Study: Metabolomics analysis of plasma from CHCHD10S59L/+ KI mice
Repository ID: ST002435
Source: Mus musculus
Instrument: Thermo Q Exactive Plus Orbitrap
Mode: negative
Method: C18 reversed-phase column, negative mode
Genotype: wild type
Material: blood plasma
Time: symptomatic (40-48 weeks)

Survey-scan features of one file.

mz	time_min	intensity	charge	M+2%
456.201	8.63	2.5e5	-	-
334.045	8.63	2.2e5	-	-
323.976	8.63	2.0e5	-	-
540.139	8.63	1.8e5	-	-
504.178	8.63	1.7e5	-	-
475.160	8.63	1.5e5	-	-
300.095	8.63	1.4e5	-	-
224.087	8.63	5.2e5	-	-
472.152	8.63	3.9e5	-	-
525.175	8.63	3.7e5	-	-
456.158	8.63	3.4e5	1	-
531.192	8.63	3.2e5	-	-
598.303	8.63	3.0e5	-	-
604.320	8.63	3.0e5	-	-
284.045	8.63	2.9e5	-	-
200.129	8.63	2.5e5	-	-
271.092	8.63	2.5e5	-	-
284.004	8.63	2.2e5	-	-
338.054	8.63	2.1e5	-	-
473.157	8.63	2.1e5	-	-
232.119	8.63	1.8e5	-	-
171.947	8.63	1.6e5	-	-
186.444	8.63	1.6e5	-	-
58.004	8.63	1.5e5	-	-
168.102	8.64	6.0e5	-	-
217.072	8.64	5.6e5	-	-
119.034	8.64	5.0e5	-	-
305.013	8.64	3.2e5	-	-
411.191	8.64	2.9e5	-	-
326.032	8.64	2.6e5	-	-
312.060	8.64	2.5e5	-	-
298.128	8.64	2.4e5	-	-
659.273	8.64	2.0e5	-	-
185.913	8.64	1.7e5	-	-
666.292	8.64	1.5e5	-	-
299.065	8.64	1.5e5	-	-
385.063	8.64	1.5e5	-	-
123.080	8.64	1.3e5	-	-
270.075	8.64	5.9e5	-	-
518.157	8.64	5.7e5	1	-
